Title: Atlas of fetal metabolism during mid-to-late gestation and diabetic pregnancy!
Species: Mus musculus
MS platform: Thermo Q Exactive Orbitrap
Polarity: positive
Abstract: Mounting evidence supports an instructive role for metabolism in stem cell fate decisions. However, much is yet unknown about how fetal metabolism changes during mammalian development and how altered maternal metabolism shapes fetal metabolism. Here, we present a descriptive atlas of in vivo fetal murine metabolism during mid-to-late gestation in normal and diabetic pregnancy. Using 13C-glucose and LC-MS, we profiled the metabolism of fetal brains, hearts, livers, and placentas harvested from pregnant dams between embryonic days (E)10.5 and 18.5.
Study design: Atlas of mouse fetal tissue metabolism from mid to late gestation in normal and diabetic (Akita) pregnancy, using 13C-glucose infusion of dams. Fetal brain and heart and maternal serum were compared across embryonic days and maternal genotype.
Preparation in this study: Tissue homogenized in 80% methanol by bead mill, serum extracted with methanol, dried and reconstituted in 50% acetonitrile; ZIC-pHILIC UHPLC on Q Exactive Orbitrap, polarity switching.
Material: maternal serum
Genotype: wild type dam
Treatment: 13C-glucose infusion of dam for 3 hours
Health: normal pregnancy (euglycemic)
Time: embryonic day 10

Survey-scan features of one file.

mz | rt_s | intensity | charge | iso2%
315.252 | 1374 | 3.6e4 | - | -
216.195 | 1374 | 3.1e4 | - | -
213.094 | 1374 | 3.0e4 | - | -
215.094 | 1374 | 2.8e4 | - | -
212.164 | 1374 | 2.8e4 | - | -
330.216 | 1374 | 2.7e4 | - | -
177.054 | 1374 | 2.6e4 | - | -
214.180 | 1374 | 2.5e4 | - | -
246.196 | 1374 | 2.3e4 | - | -
211.169 | 1374 | 2.1e4 | - | -
452.880 | 1374 | 2.0e4 | - | -
313.189 | 1374 | 2.0e4 | - | -
418.892 | 1374 | 1.9e4 | - | -
297.159 | 1374 | 1.9e4 | - | -
310.200 | 1374 | 1.9e4 | - | -
212.081 | 1374 | 1.8e4 | - | -
162.112 | 1374 | 1.8e4 | - | -
257.221 | 1374 | 1.8e4 | - | -
261.159 | 1374 | 1.8e4 | - | -
316.284 | 1374 | 1.8e4 | - | -
212.053 | 1374 | 1.8e4 | - | -
296.257 | 1374 | 1.8e4 | - | -
240.195 | 1374 | 1.7e4 | - | -
177.127 | 1374 | 1.7e4 | - | -
212.074 | 1374 | 1.7e4 | - | -
286.273 | 1374 | 1.6e4 | - | -
201.159 | 1374 | 1.6e4 | - | -
373.944 | 1374 | 1.5e4 | - | -
161.096 | 1374 | 1.5e4 | - | -
294.205 | 1374 | 1.5e4 | - | -
232.190 | 1374 | 1.5e4 | - | -
316.187 | 1374 | 1.5e4 | - | -
201.185 | 1374 | 1.4e4 | - | -
268.190 | 1374 | 1.4e4 | - | -
255.231 | 1374 | 1.3e4 | - | -
299.257 | 1374 | 1.3e4 | - | -
428.274 | 1374 | 1.3e4 | - | -
311.944 | 1374 | 1.3e4 | - | -
744.631 | 1374 | 1.2e4 | - | -
166.975 | 1374 | 1.1e4 | - | -
242.211 | 1374 | 1.1e4 | - | -
119.086 | 1374 | 1.1e4 | - | -
212.111 | 1374 | 1.1e4 | - | -
242.175 | 1374 | 1.1e4 | - | -
335.156 | 1374 | 1.0e4 | - | -
149.059 | 1374 | 1.0e4 | - | -
268.103 | 1374 | 9.5e3 | - | -
228.195 | 1377 | 3.5e5 | 1 | -
149.023 | 1377 | 1.7e5 | 1 | -
238.180 | 1377 | 1.2e5 | 1 | -
117.070 | 1377 | 1.0e5 | - | -
224.200 | 1377 | 7.6e4 | - | -
212.090 | 1377 | 7.0e4 | - | -
205.086 | 1377 | 6.7e4 | - | -
330.169 | 1377 | 6.0e4 | - | -
272.258 | 1377 | 5.4e4 | - | -
212.061 | 1377 | 4.9e4 | - | -
186.185 | 1377 | 4.1e4 | - | -
267.206 | 1377 | 3.7e4 | - | -
222.148 | 1377 | 3.5e4 | - | -
200.164 | 1377 | 3.0e4 | - | -
405.198 | 1377 | 3.0e4 | - | -
300.289 | 1377 | 2.9e4 | - | -
353.265 | 1377 | 2.5e4 | - | -
375.936 | 1377 | 2.4e4 | - | -
198.185 | 1377 | 2.3e4 | - | -
370.233 | 1377 | 2.2e4 | - | -
166.086 | 1377 | 2.1e4 | - | -
370.981 | 1377 | 1.9e4 | - | -
226.179 | 1377 | 1.8e4 | - | -
91.054 | 1377 | 1.8e4 | - | -
174.149 | 1377 | 1.8e4 | - | -
299.305 | 1377 | 1.8e4 | - | -
219.098 | 1377 | 1.4e4 | - | -
223.169 | 1377 | 1.3e4 | - | -
194.154 | 1377 | 1.2e4 | - | -
744.679 | 1377 | 1.2e4 | - | -
170.154 | 1377 | 1.1e4 | - | -
212.119 | 1377 | 1.0e4 | - | -
445.163 | 1377 | 9.7e3 | - | -
179.106 | 1377 | 9.2e3 | - | -
221.016 | 1377 | 8.8e3 | - | -
256.983 | 1377 | 8.4e3 | - | -
237.196 | 1380 | 2.3e5 | 1 | -
249.195 | 1380 | 1.7e5 | 1 | 5
256.263 | 1380 | 1.1e5 | 1 | -
158.154 | 1380 | 9.5e4 | - | -
338.341 | 1380 | 9.2e4 | 1 | -
250.180 | 1380 | 8.6e4 | - | -
228.232 | 1380 | 7.4e4 | - | -
200.201 | 1380 | 6.2e4 | - | -
172.169 | 1380 | 5.6e4 | - | -
210.185 | 1380 | 4.9e4 | - | -
220.169 | 1380 | 4.3e4 | - | -
231.116 | 1380 | 4.2e4 | - | -
616.174 | 1380 | 3.9e4 | 1 | -
212.178 | 1380 | 3.7e4 | - | -
214.216 | 1380 | 3.0e4 | - | -
225.195 | 1380 | 2.9e4 | - | -
241.085 | 1380 | 2.6e4 | - | -
433.356 | 1380 | 2.4e4 | - | -
223.180 | 1380 | 2.2e4 | - | -
251.175 | 1380 | 2.1e4 | - | -
144.138 | 1380 | 2.1e4 | - | -
313.982 | 1380 | 1.9e4 | - | -
212.115 | 1380 | 1.8e4 | - | -
156.138 | 1380 | 1.7e4 | - | -
318.938 | 1380 | 1.7e4 | - | -
264.206 | 1380 | 1.7e4 | - | -
384.220 | 1380 | 1.6e4 | - | -
165.102 | 1380 | 1.6e4 | - | -
146.117 | 1380 | 1.5e4 | - | -
234.185 | 1380 | 1.5e4 | - | -
263.211 | 1380 | 1.4e4 | - | -
154.122 | 1380 | 1.4e4 | - | -
182.117 | 1380 | 1.4e4 | - | -
545.997 | 1380 | 1.3e4 | - | -
355.367 | 1380 | 1.1e4 | - | -
212.138 | 1380 | 1.0e4 | - | -
178.122 | 1380 | 9.8e3 | - | -
251.054 | 1380 | 8.5e3 | - | -
169.133 | 1384 | 7.8e4 | - | -
236.073 | 1384 | 6.0e4 | - | -
181.133 | 1384 | 3.6e4 | - | -
151.086 | 1384 | 3.3e4 | - | -
180.101 | 1384 | 3.1e4 | - | -
236.200 | 1384 | 2.2e4 | - | -
226.122 | 1384 | 2.0e4 | - | -
162.091 | 1384 | 1.9e4 | - | -
284.294 | 1384 | 1.8e4 | - | -
247.180 | 1384 | 1.4e4 | - | -
230.117 | 1384 | 1.3e4 | - | -
122.096 | 1384 | 1.3e4 | - | -
179.117 | 1384 | 1.1e4 | - | -
220.133 | 1387 | 1.0e5 | - | -
202.122 | 1387 | 8.2e4 | - | -
284.196 | 1387 | 3.7e4 | - | -
195.185 | 1387 | 2.7e4 | - | -
181.169 | 1387 | 2.4e4 | - | -
245.201 | 1387 | 2.0e4 | - | -
261.195 | 1387 | 1.0e4 | - | -
158.096 | 1391 | 3.9e4 | - | -
226.158 | 1391 | 1.8e4 | - | -
139.123 | 1391 | 1.6e4 | - | -
195.113 | 1391 | 1.1e4 | - | -
147.076 | 1391 | 1.1e4 | - | -
219.149 | 1391 | 1.1e4 | - | -
246.242 | 1394 | 2.7e5 | 1 | -
218.211 | 1394 | 7.9e4 | 1 | -
144.080 | 1394 | 2.3e4 | - | -
315.079 | 1394 | 2.1e4 | - | -
198.091 | 1394 | 1.6e4 | - | -
331.043 | 1394 | 1.1e4 | - | -
192.101 | 1394 | 7.3e3 | - | -
130.065 | 1394 | 5.9e3 | - | -
171.120 | 1394 | 5.6e3 | - | -
128.070 | 1394 | 5.0e3 | - | -
122.060 | 1397 | 9.6e4 | - | -
138.066 | 1397 | 2.2e4 | - | -
184.169 | 1397 | 1.9e4 | - | -
198.055 | 1397 | 1.0e4 | - | -
175.119 | 1397 | 6.6e3 | - | -
234.090 | 1397 | 5.5e3 | - | -
614.570 | 1401 | 9.1e3 | - | -
212.065 | 1401 | 7.1e3 | - | -
300.927 | 1401 | 5.7e3 | - | -
212.174 | 1405 | 2.1e4 | - | -
308.090 | 1405 | 6.9e3 | - | -
147.055 | 1405 | 6.1e3 | - | -
85.051 | 1405 | 4.3e3 | - | -
136.112 | 1408 | 9.7e3 | - | -
186.952 | 1408 | 5.3e3 | - | -
212.015 | 1412 | 1.6e4 | - | -
642.600 | 1412 | 5.8e3 | - | -
212.111 | 1412 | 4.8e3 | - | -
270.314 | 1416 | 7.0e3 | - | -
151.032 | 1416 | 6.3e3 | - | -
298.346 | 1416 | 5.6e3 | - | -
193.170 | 1416 | 4.2e3 | - | -
395.918 | 1416 | 3.5e3 | - | -
127.075 | 1416 | 3.4e3 | - | -
214.252 | 1419 | 1.6e4 | - | -
295.972 | 1419 | 7.3e3 | - | -
392.958 | 1419 | 5.1e3 | - | -
390.963 | 1419 | 4.6e3 | - | -
347.015 | 1423 | 5.2e3 | - | -
346.019 | 1426 | 1.0e4 | - | -
213.195 | 1426 | 4.0e3 | - | -
242.283 | 1430 | 2.3e4 | 1 | -
180.981 | 1437 | 7.4e3 | - | -
181.997 | 1437 | 4.2e3 | - | -
361.211 | 1437 | 3.9e3 | - | -
495.933 | 1441 | 4.2e3 | - | -
171.105 | 1441 | 4.1e3 | - | -
366.209 | 1441 | 3.6e3 | - | -
193.001 | 1452 | 3.1e4 | - | -
194.997 | 1452 | 1.2e4 | - | -
244.263 | 1452 | 4.9e3 | - | -
371.314 | 1452 | 4.5e3 | - | -
305.251 | 1452 | 3.9e3 | - | -
246.169 | 1452 | 3.5e3 | - | -
178.986 | 1455 | 1.9e4 | - | -
214.983 | 1455 | 4.6e3 | - | -
230.211 | 1455 | 3.5e3 | - | -
344.033 | 1455 | 3.5e3 | - | -
200.968 | 1459 | 8.3e3 | - | -
346.008 | 1459 | 6.8e3 | - | -
196.012 | 1459 | 5.4e3 | - | -
210.028 | 1459 | 5.0e3 | - | -
169.001 | 1459 | 4.7e3 | - | -
164.107 | 1459 | 4.4e3 | - | -
241.216 | 1459 | 4.1e3 | - | -
241.144 | 1459 | 3.5e3 | - | -
129.066 | 1459 | 3.3e3 | - | -
229.179 | 1459 | 3.2e3 | - | -
207.017 | 1462 | 4.1e3 | - | -
468.387 | 1462 | 3.6e3 | - | -
209.060 | 1462 | 3.3e3 | - | -
237.185 | 1466 | 3.9e3 | - | -
222.148 | 1466 | 3.7e3 | - | -
212.117 | 1470 | 7.0e3 | - | -
408.367 | 1470 | 4.9e3 | - | -
251.200 | 1470 | 4.0e3 | - | -
241.179 | 1470 | 4.0e3 | - | -
285.180 | 1470 | 4.0e3 | - | -
212.105 | 1477 | 1.6e4 | - | -
200.172 | 1477 | 3.7e3 | - | -
226.097 | 1480 | 3.9e3 | - | -
366.209 | 1484 | 4.3e3 | - | -
137.025 | 1484 | 3.6e3 | - | -
319.165 | 1488 | 4.1e3 | - | -
309.180 | 1488 | 3.8e3 | - | -
170.081 | 1488 | 3.6e3 | - | -
208.154 | 1488 | 3.6e3 | - | -
171.120 | 1491 | 6.3e3 | - | -
167.081 | 1491 | 4.2e3 | - | -
380.335 | 1491 | 3.8e3 | - | -
245.210 | 1495 | 4.1e3 | - | -
324.143 | 1495 | 3.7e3 | - | -
161.096 | 1495 | 3.6e3 | - | -
137.071 | 1495 | 3.5e3 | - | -
212.073 | 1498 | 8.8e3 | - | -
258.278 | 1498 | 6.0e3 | - | -
194.154 | 1498 | 5.6e3 | - | -
211.143 | 1498 | 4.5e3 | - | -
215.157 | 1498 | 4.2e3 | - | -
89.071 | 1498 | 4.1e3 | - | -
224.091 | 1498 | 4.0e3 | - | -
188.164 | 1498 | 3.9e3 | - | -
241.144 | 1502 | 4.4e3 | - | -
111.081 | 1502 | 4.3e3 | - | -
268.190 | 1502 | 3.7e3 | - | -
195.137 | 1509 | 5.0e3 | - | -
212.104 | 1513 | 2.0e4 | - | -
229.126 | 1513 | 4.1e3 | - | -
155.070 | 1513 | 3.8e3 | - | -
230.247 | 1520 | 6.9e4 | 1 | -
110.060 | 1520 | 4.0e3 | - | -
422.183 | 1520 | 3.7e3 | - | -
304.299 | 1524 | 1.4e4 | - | -
409.243 | 1524 | 6.9e3 | - | -
201.148 | 1524 | 4.9e3 | - | -
205.143 | 1524 | 4.5e3 | - | -
141.065 | 1524 | 4.2e3 | - | -
257.221 | 1524 | 4.2e3 | - | -
538.010 | 1524 | 4.0e3 | - | -
306.299 | 1524 | 3.7e3 | - | -
212.013 | 1528 | 2.8e4 | - | -
212.081 | 1528 | 1.0e4 | - | -
171.106 | 1528 | 6.2e3 | - | -
140.070 | 1528 | 4.7e3 | - | -
104.082 | 1528 | 4.3e3 | - | -
204.086 | 1528 | 3.7e3 | - | -
171.120 | 1531 | 7.3e3 | - | -
225.184 | 1531 | 5.2e3 | - | -
161.117 | 1531 | 5.2e3 | - | -
324.143 | 1531 | 4.5e3 | - | -
138.091 | 1531 | 4.5e3 | - | -
144.080 | 1531 | 4.1e3 | - | -
209.059 | 1535 | 4.3e3 | - | -
410.183 | 1535 | 3.9e3 | - | -
171.089 | 1538 | 8.8e3 | - | -
200.172 | 1538 | 4.2e3 | - | -
171.105 | 1542 | 5.8e3 | - | -
215.157 | 1542 | 4.8e3 | - | -
258.205 | 1542 | 4.6e3 | - | -
195.137 | 1542 | 4.4e3 | - | -
338.883 | 1542 | 3.9e3 | - | -
380.335 | 1542 | 3.8e3 | - | -
202.216 | 1545 | 2.7e4 | - | -
228.268 | 1545 | 8.1e3 | - | -
212.111 | 1545 | 6.0e3 | - | -
170.081 | 1545 | 4.7e3 | - | -
316.283 | 1545 | 4.4e3 | - | -
209.194 | 1545 | 4.4e3 | - | -
252.048 | 1545 | 4.1e3 | - | -
237.185 | 1549 | 4.2e3 | - | -
199.096 | 1549 | 4.1e3 | - | -
111.117 | 1549 | 3.9e3 | - | -
239.236 | 1552 | 5.1e3 | - | -
280.153 | 1552 | 4.8e3 | - | -
91.055 | 1552 | 4.8e3 | - | -
192.138 | 1552 | 4.2e3 | - | -
208.154 | 1552 | 4.0e3 | - | -
212.175 | 1556 | 3.6e4 | - | -
226.097 | 1556 | 4.4e3 | - | -
187.224 | 1560 | 4.9e3 | - | -
137.096 | 1560 | 4.2e3 | - | -
211.096 | 1560 | 4.1e3 | - | -
468.388 | 1560 | 3.9e3 | - | -
161.096 | 1560 | 3.9e3 | - | -
119.085 | 1563 | 4.5e3 | - | -
245.210 | 1563 | 4.4e3 | - | -
212.127 | 1574 | 3.6e4 | - | -
171.054 | 1574 | 7.2e3 | - | -
230.210 | 1574 | 3.7e3 | - | -
200.237 | 1577 | 1.0e4 | - | -
155.081 | 1577 | 3.8e3 | - | -
212.059 | 1581 | 3.2e4 | - | -
171.172 | 1581 | 1.2e4 | - | -
171.087 | 1581 | 9.3e3 | - | -
214.216 | 1581 | 6.4e3 | - | -
371.314 | 1581 | 4.4e3 | - | -
319.165 | 1581 | 4.3e3 | - | -
388.341 | 1581 | 3.8e3 | - | -
213.195 | 1585 | 6.6e3 | - | -
158.190 | 1588 | 4.7e4 | 1 | -
186.221 | 1588 | 3.7e4 | - | -
212.052 | 1588 | 1.0e4 | - | -
212.116 | 1588 | 9.6e3 | - | -
174.185 | 1588 | 5.9e3 | - | -
138.055 | 1588 | 4.7e3 | - | -
408.367 | 1592 | 4.4e3 | - | -
148.096 | 1595 | 4.6e3 | - | -
159.101 | 1599 | 4.4e3 | - | -
240.122 | 1599 | 3.9e3 | - | -
370.185 | 1602 | 4.9e3 | - | -
343.204 | 1602 | 4.8e3 | - | -
196.117 | 1602 | 4.6e3 | - | -
200.172 | 1602 | 4.4e3 | - | -
205.118 | 1602 | 4.1e3 | - | -
200.967 | 1606 | 4.6e3 | - | -
468.388 | 1606 | 4.2e3 | - | -
229.126 | 1606 | 4.2e3 | - | -
212.136 | 1609 | 1.2e4 | - | -
212.071 | 1609 | 7.0e3 | - | -
268.153 | 1609 | 4.9e3 | - | -
309.180 | 1609 | 4.1e3 | - | -
422.183 | 1609 | 4.0e3 | - | -
171.123 | 1609 | 3.6e3 | - | -
212.105 | 1613 | 2.8e4 | - | -
194.129 | 1613 | 4.7e3 | - | -
213.094 | 1616 | 2.1e4 | - | -
153.050 | 1616 | 4.2e3 | - | -
195.137 | 1616 | 4.1e3 | - | -
161.096 | 1616 | 4.0e3 | - | -
280.153 | 1616 | 3.9e3 | - | -
257.221 | 1620 | 5.4e3 | - | -
388.340 | 1624 | 3.8e3 | - | -
141.051 | 1627 | 4.2e3 | - | -
171.106 | 1630 | 5.9e3 | - | -
452.393 | 1630 | 4.6e3 | - | -
209.059 | 1630 | 4.0e3 | - | -
188.164 | 1634 | 3.5e3 | - | -
171.055 | 1637 | 6.2e3 | - | -
127.075 | 1637 | 4.9e3 | - | -
170.081 | 1637 | 4.7e3 | - | -
174.076 | 1637 | 4.2e3 | - | -
366.209 | 1637 | 4.1e3 | - | -
211.096 | 1641 | 4.3e3 | - | -
208.154 | 1644 | 4.9e3 | - | -
231.050 | 1644 | 3.8e3 | - | -
212.176 | 1647 | 4.5e4 | - | -
241.144 | 1647 | 4.1e3 | - | -
216.232 | 1651 | 5.2e3 | - | -
199.132 | 1651 | 4.2e3 | - | -
268.103 | 1655 | 4.6e3 | - | -
159.065 | 1658 | 4.6e3 | - | -
